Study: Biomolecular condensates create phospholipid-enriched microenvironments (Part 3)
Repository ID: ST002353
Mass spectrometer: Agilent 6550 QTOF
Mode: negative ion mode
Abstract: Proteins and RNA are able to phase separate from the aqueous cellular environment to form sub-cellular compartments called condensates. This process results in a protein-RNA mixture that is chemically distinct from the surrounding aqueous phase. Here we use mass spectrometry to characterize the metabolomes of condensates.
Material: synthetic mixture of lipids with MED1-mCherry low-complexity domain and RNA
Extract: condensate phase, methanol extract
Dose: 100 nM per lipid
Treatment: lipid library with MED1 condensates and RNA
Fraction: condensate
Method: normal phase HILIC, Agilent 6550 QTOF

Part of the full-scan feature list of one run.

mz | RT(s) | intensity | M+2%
330.919 | 111 | 2.0e5 | 42
258.921 | 111 | 1.2e5 | -
329.922 | 111 | 4.7e4 | -
276.932 | 111 | 4.2e4 | -
312.909 | 112 | 2.0e5 | 44
232.925 | 112 | 5.0e4 | -
311.912 | 112 | 4.2e4 | -
165.020 | 113 | 1.2e5 | -
286.912 | 113 | 8.4e4 | -
336.899 | 113 | 7.2e4 | -
288.909 | 113 | 4.9e4 | -
172.958 | 114 | 9.0e4 | -
212.930 | 114 | 4.8e4 | -
208.935 | 115 | 1.7e6 | -
210.933 | 115 | 6.9e5 | -
209.935 | 115 | 1.7e5 | -
211.932 | 115 | 6.5e4 | -
351.049 | 116 | 6.2e4 | -
369.059 | 116 | 4.7e4 | -
202.961 | 117 | 7.4e4 | -
282.041 | 117 | 5.8e4 | -
326.031 | 118 | 4.0e5 | -
154.966 | 118 | 2.4e5 | -
138.020 | 118 | 1.2e5 | -
130.957 | 118 | 8.5e4 | -
233.155 | 118 | 8.3e4 | -
417.072 | 118 | 6.3e4 | -
345.150 | 118 | 5.2e4 | -
182.997 | 118 | 4.5e4 | -
296.066 | 120 | 4.1e5 | 32
288.014 | 121 | 6.8e4 | -
168.983 | 122 | 5.9e4 | -
431.220 | 122 | 4.8e4 | -
242.176 | 123 | 1.5e5 | -
278.153 | 123 | 5.6e4 | -
344.163 | 123 | 5.6e4 | -
279.039 | 128 | 4.4e4 | -
94.925 | 132 | 1.1e5 | -
691.400 | 132 | 6.6e4 | -
352.213 | 132 | 5.8e4 | -
388.189 | 133 | 6.5e4 | 35
92.928 | 136 | 1.5e5 | -
110.976 | 137 | 2.4e5 | -
80.965 | 138 | 4.2e5 | -
447.134 | 144 | 2.1e5 | -
571.165 | 144 | 1.9e5 | -
152.003 | 144 | 8.9e4 | -
267.065 | 144 | 4.2e4 | -
745.503 | 145 | 2.6e5 | -
91.040 | 145 | 1.6e5 | -
483.151 | 145 | 1.5e5 | -
519.149 | 145 | 1.3e5 | 12
511.183 | 145 | 6.8e4 | -
747.519 | 146 | 7.9e5 | 11
497.168 | 146 | 7.9e5 | 12
773.535 | 146 | 7.8e5 | 14
721.503 | 146 | 7.4e5 | 10
297.148 | 146 | 5.2e5 | -
719.487 | 146 | 2.7e5 | -
335.048 | 146 | 1.6e5 | -
733.502 | 146 | 1.0e5 | -
759.518 | 146 | 7.5e4 | -
163.025 | 146 | 5.4e4 | -
210.992 | 147 | 7.0e4 | -
184.008 | 147 | 6.8e4 | -
154.019 | 149 | 5.6e4 | -
192.052 | 154 | 3.9e5 | -
403.066 | 154 | 3.6e5 | -
182.980 | 154 | 8.5e4 | -
228.029 | 154 | 4.2e4 | -
166.985 | 156 | 2.1e5 | -
173.057 | 156 | 5.8e4 | -
135.895 | 156 | 4.7e4 | -
188.982 | 157 | 1.5e5 | -
127.017 | 157 | 8.7e4 | -
138.020 | 157 | 7.6e4 | -
220.988 | 157 | 6.7e4 | -
1037.592 | 157 | 6.5e4 | -
1011.577 | 157 | 6.3e4 | -
94.981 | 157 | 6.2e4 | -
739.225 | 157 | 5.5e4 | -
387.069 | 157 | 5.3e4 | -
238.980 | 157 | 4.7e4 | -
270.986 | 157 | 4.6e4 | -
264.952 | 158 | 1.2e6 | 13
241.085 | 158 | 3.4e5 | -
789.258 | 158 | 2.3e5 | -
1039.608 | 158 | 1.9e5 | 20
1013.593 | 158 | 1.9e5 | -
1065.624 | 158 | 1.9e5 | 20
138.986 | 158 | 8.1e4 | -
400.955 | 158 | 6.7e4 | -
248.081 | 159 | 6.4e5 | -
255.087 | 159 | 6.9e4 | -
342.929 | 159 | 4.9e4 | -
343.995 | 160 | 5.4e5 | -
119.035 | 160 | 7.2e4 | -
89.025 | 161 | 3.3e5 | -
103.004 | 163 | 6.3e4 | -
135.030 | 164 | 4.5e4 | -
391.009 | 167 | 4.0e5 | -
213.008 | 175 | 1.8e5 | -
194.906 | 175 | 7.9e4 | -
402.083 | 176 | 7.2e5 | 7
109.992 | 176 | 1.8e5 | -
162.983 | 179 | 4.9e4 | -
315.041 | 180 | 2.0e5 | -
137.036 | 180 | 1.4e5 | -
144.996 | 180 | 8.3e4 | -
346.996 | 182 | 8.0e4 | -
639.085 | 183 | 7.2e4 | -
105.019 | 186 | 7.2e4 | -
289.276 | 192 | 4.4e4 | -
168.987 | 199 | 4.7e4 | -
182.997 | 200 | 5.4e4 | -
194.991 | 203 | 4.2e4 | -
94.991 | 214 | 3.6e5 | -
232.980 | 217 | 6.5e4 | -
125.002 | 227 | 1.5e6 | -
291.086 | 231 | 2.4e7 | 3
247.094 | 231 | 9.9e4 | -
1033.988 | 232 | 4.3e5 | -
68.996 | 232 | 6.9e4 | -
289.273 | 233 | 6.7e4 | -
116.929 | 238 | 1.3e5 | -
61.988 | 238 | 5.5e4 | -
145.540 | 240 | 1.3e5 | -
112.938 | 243 | 5.8e5 | -
114.934 | 244 | 6.6e4 | -
405.027 | 246 | 1.3e5 | -
152.987 | 247 | 4.6e5 | -
112.986 | 248 | 3.3e5 | -
195.051 | 268 | 7.2e4 | -
194.049 | 279 | 6.4e4 | -
273.073 | 280 | 7.7e4 | -
145.039 | 281 | 1.2e6 | -
292.156 | 281 | 2.7e5 | -
289.275 | 281 | 6.8e4 | -
289.286 | 286 | 6.7e4 | -
123.044 | 294 | 1.9e5 | -
289.275 | 294 | 6.4e4 | -
742.538 | 321 | 6.8e4 | -
1034.629 | 322 | 4.9e4 | -
1006.597 | 324 | 5.1e4 | -
714.507 | 325 | 8.2e4 | -
128.035 | 325 | 7.4e4 | -
1008.611 | 327 | 5.2e4 | -
716.522 | 328 | 8.2e4 | -
980.582 | 328 | 7.0e4 | -
688.491 | 329 | 1.2e5 | -
152.987 | 335 | 4.9e5 | -
445.075 | 335 | 4.9e4 | -
292.155 | 344 | 2.0e5 | -
112.938 | 345 | 2.9e5 | -
405.027 | 345 | 9.5e4 | -
289.279 | 367 | 5.1e4 | -
138.982 | 368 | 6.5e4 | -
241.109 | 369 | 5.7e4 | -
170.083 | 369 | 5.1e4 | -
128.035 | 378 | 6.2e4 | -
289.274 | 392 | 5.1e4 | -
289.277 | 405 | 5.2e4 | -
605.156 | 412 | 3.6e5 | -
389.049 | 422 | 7.9e4 | -
335.048 | 429 | 1.3e6 | 2
315.041 | 429 | 3.4e5 | -
161.021 | 431 | 3.0e5 | -
255.064 | 431 | 1.9e5 | -
547.154 | 431 | 1.2e5 | -
147.030 | 445 | 6.4e4 | -
919.227 | 449 | 8.1e4 | -
249.060 | 449 | 5.2e4 | -
171.067 | 450 | 3.8e5 | -
127.077 | 450 | 4.4e4 | -
289.272 | 456 | 4.2e4 | -
551.066 | 457 | 4.2e4 | -
333.038 | 461 | 5.5e4 | -
187.063 | 462 | 5.3e4 | -
538.029 | 462 | 4.5e4 | -
351.050 | 465 | 2.2e5 | -
369.060 | 465 | 1.9e5 | -
522.034 | 466 | 5.9e4 | -
386.033 | 468 | 6.9e4 | -
187.097 | 472 | 8.3e4 | -
192.088 | 473 | 7.2e4 | -
627.137 | 473 | 4.3e4 | -
216.985 | 475 | 1.0e5 | -
111.009 | 477 | 5.5e4 | -
130.088 | 477 | 5.0e4 | -
117.020 | 478 | 1.7e5 | -
373.009 | 481 | 2.2e5 | -
313.065 | 481 | 2.2e5 | -
174.041 | 483 | 5.4e5 | -
116.035 | 483 | 5.1e4 | -
160.026 | 484 | 7.9e5 | -
127.076 | 484 | 5.6e4 | -
171.067 | 485 | 5.0e5 | -
199.001 | 487 | 9.9e4 | -
133.015 | 492 | 5.7e6 | 1
235.992 | 492 | 4.5e4 | -
115.004 | 493 | 2.3e5 | -
314.967 | 493 | 5.1e4 | -
236.988 | 494 | 1.9e5 | -
284.268 | 494 | 4.9e4 | -
288.950 | 499 | 6.5e4 | -
272.089 | 500 | 2.2e5 | -
88.988 | 500 | 2.1e5 | -
194.906 | 500 | 1.3e5 | -
147.030 | 500 | 6.3e4 | -
269.248 | 500 | 4.8e4 | -
319.115 | 501 | 2.8e5 | -
176.056 | 501 | 1.0e5 | -
389.005 | 502 | 5.2e5 | -
190.036 | 503 | 1.2e6 | 2
172.025 | 503 | 4.6e4 | -
389.051 | 507 | 2.7e6 | 6
288.003 | 507 | 8.0e4 | -
467.027 | 508 | 7.2e4 | 20
323.022 | 508 | 4.9e4 | -
370.054 | 508 | 4.8e4 | -
449.017 | 508 | 4.6e4 | 23
417.072 | 508 | 4.3e4 | -
117.020 | 509 | 1.1e5 | -
227.202 | 509 | 7.3e4 | -
792.574 | 509 | 5.1e4 | 13
233.155 | 510 | 2.1e5 | -
239.129 | 510 | 6.4e4 | -
173.082 | 510 | 6.1e4 | -
194.927 | 512 | 4.9e5 | -
196.924 | 512 | 4.5e4 | -
96.960 | 513 | 4.2e6 | -
174.938 | 513 | 3.0e6 | -
59.014 | 513 | 1.8e6 | -
176.935 | 513 | 2.3e5 | 3
175.938 | 513 | 1.7e5 | -
98.957 | 513 | 1.6e5 | -
196.976 | 513 | 8.4e4 | -
329.029 | 515 | 9.9e4 | -
231.062 | 516 | 4.7e4 | -
283.264 | 518 | 2.1e5 | -
255.233 | 519 | 2.3e5 | -
351.220 | 520 | 4.6e4 | -
193.087 | 521 | 4.4e4 | -
60.017 | 521 | 4.2e4 | -
438.013 | 523 | 1.4e5 | 13
420.002 | 523 | 1.0e5 | 13
360.036 | 524 | 4.3e6 | 6
249.025 | 525 | 2.7e5 | -
361.994 | 525 | 1.7e5 | 8
218.078 | 526 | 2.5e5 | -
322.034 | 526 | 7.0e4 | -
262.069 | 527 | 6.8e6 | 1
340.045 | 527 | 8.5e4 | -
187.072 | 527 | 5.2e4 | -
718.396 | 528 | 6.4e4 | -
680.450 | 529 | 2.2e5 | 9
132.031 | 533 | 5.0e5 | -
115.921 | 534 | 1.2e5 | -
203.067 | 534 | 8.6e4 | -
99.009 | 534 | 5.0e4 | -
252.915 | 539 | 3.9e5 | -
118.051 | 539 | 4.8e4 | -
352.997 | 540 | 3.7e5 | 59
389.006 | 540 | 1.6e5 | -
356.993 | 540 | 1.4e5 | -
241.144 | 540 | 1.0e5 | -
356.002 | 540 | 6.6e4 | -
229.047 | 540 | 6.3e4 | -
131.035 | 540 | 6.3e4 | -
270.925 | 541 | 1.1e5 | -
254.912 | 541 | 5.3e4 | -
145.049 | 542 | 9.3e4 | -
253.915 | 542 | 4.6e4 | -
348.004 | 545 | 2.6e5 | -
348.999 | 547 | 5.8e5 | 16
173.996 | 547 | 1.0e5 | -
695.013 | 547 | 6.2e4 | 87
639.092 | 547 | 5.6e4 | 42
347.004 | 548 | 1.5e6 | -
172.998 | 548 | 2.4e5 | -
370.983 | 548 | 4.6e4 | -
368.987 | 549 | 1.1e5 | -
351.049 | 550 | 4.2e4 | -
335.048 | 551 | 6.2e5 | 3
172.958 | 551 | 2.2e5 | -
315.042 | 552 | 5.2e5 | -
155.002 | 552 | 2.6e5 | -
340.001 | 552 | 2.3e5 | 13
343.995 | 552 | 2.0e5 | 5
194.907 | 552 | 1.5e5 | -
542.950 | 552 | 1.1e5 | 49
224.137 | 552 | 4.3e4 | -
319.115 | 553 | 4.8e5 | 3
310.902 | 553 | 2.2e5 | -
234.922 | 553 | 9.3e4 | -
336.898 | 553 | 5.9e4 | -
379.252 | 553 | 5.3e4 | -
291.084 | 554 | 4.1e6 | 2
232.925 | 554 | 6.2e5 | -
309.171 | 554 | 4.1e5 | 7
292.892 | 554 | 2.8e5 | -
243.087 | 554 | 1.5e5 | -
292.946 | 554 | 1.5e5 | -
246.940 | 554 | 1.2e5 | -
233.925 | 554 | 1.1e5 | -
157.062 | 554 | 8.8e4 | -
185.082 | 554 | 7.7e4 | -
370.869 | 554 | 6.0e4 | 23
293.891 | 554 | 5.7e4 | -
405.158 | 554 | 5.3e4 | -
344.039 | 554 | 5.1e4 | -
311.901 | 554 | 4.7e4 | -
294.890 | 554 | 4.3e4 | -
145.040 | 554 | 4.3e4 | -
293.176 | 555 | 1.5e5 | -
170.082 | 555 | 8.9e4 | -
323.187 | 555 | 7.2e4 | -
223.134 | 556 | 2.9e5 | -
330.094 | 556 | 1.1e5 | -
116.928 | 556 | 1.1e5 | -
130.945 | 556 | 7.7e4 | -
252.015 | 556 | 5.7e4 | -
277.181 | 556 | 5.0e4 | -
100.934 | 556 | 5.0e4 | -
351.998 | 558 | 7.5e4 | -
104.035 | 558 | 6.3e4 | -
387.024 | 558 | 4.2e4 | -
132.924 | 559 | 4.1e4 | -
289.115 | 560 | 6.7e4 | -
403.067 | 561 | 9.4e5 | -
327.081 | 561 | 1.3e5 | -
383.076 | 562 | 2.3e5 | -
365.064 | 562 | 5.3e4 | -
405.025 | 563 | 3.7e5 | 8
653.108 | 563 | 4.7e4 | -
305.101 | 565 | 2.3e7 | 3
611.205 | 565 | 4.5e5 | 7
191.020 | 565 | 4.4e5 | -
273.073 | 565 | 2.7e5 | -
633.186 | 565 | 1.6e5 | -
589.160 | 570 | 7.4e4 | -
261.074 | 573 | 7.5e6 | 2
359.040 | 573 | 2.3e5 | -
360.999 | 573 | 5.9e4 | -
321.038 | 573 | 5.1e4 | -
339.049 | 574 | 7.6e4 | -
344.000 | 577 | 4.8e4 | -
619.171 | 577 | 4.5e4 | -
605.156 | 578 | 4.7e4 | -
389.050 | 579 | 1.6e5 | -
292.892 | 579 | 1.0e5 | -
310.902 | 579 | 7.4e4 | -
313.065 | 579 | 6.0e4 | -
145.039 | 580 | 1.1e5 | -
369.060 | 580 | 5.3e4 | -
373.009 | 580 | 4.2e4 | -
292.088 | 581 | 8.7e5 | -
391.010 | 581 | 5.7e4 | -
203.067 | 583 | 5.5e4 | -
604.178 | 584 | 8.6e4 | -
388.066 | 586 | 2.6e5 | -
581.206 | 587 | 3.4e5 | -
603.187 | 587 | 1.9e5 | -
390.025 | 587 | 1.4e5 | -
312.081 | 587 | 6.4e4 | -
246.109 | 587 | 6.3e4 | -
290.101 | 588 | 1.9e7 | -
368.076 | 589 | 1.0e5 | -
215.068 | 592 | 1.4e6 | -
314.994 | 593 | 6.2e4 | -
343.020 | 594 | 9.4e4 | -
344.005 | 596 | 1.1e5 | -
307.080 | 598 | 3.0e6 | 2
405.070 | 598 | 1.7e5 | -
233.078 | 598 | 1.3e5 | -
157.098 | 598 | 1.0e5 | -
385.055 | 598 | 7.7e4 | -
447.030 | 598 | 4.5e4 | -
176.943 | 599 | 1.5e5 | -
319.114 | 599 | 1.1e5 | -
201.088 | 599 | 7.8e4 | -
98.965 | 599 | 4.7e4 | -
194.906 | 601 | 9.6e4 | -
310.902 | 601 | 7.4e4 | -
327.081 | 601 | 5.2e4 | -
292.892 | 602 | 1.0e5 | -
315.041 | 603 | 1.6e5 | -
335.047 | 603 | 1.4e5 | -
373.009 | 603 | 4.3e4 | -
323.027 | 606 | 5.1e4 | -
313.065 | 608 | 9.3e4 | -
333.039 | 608 | 4.7e4 | -
389.050 | 609 | 3.2e5 | 18
391.009 | 609 | 2.1e5 | -
351.050 | 609 | 1.8e5 | -
369.060 | 609 | 1.5e5 | -
145.540 | 609 | 4.5e4 | -
238.892 | 614 | 1.1e5 | -
605.148 | 617 | 6.3e5 | 20
313.055 | 617 | 3.2e5 | -
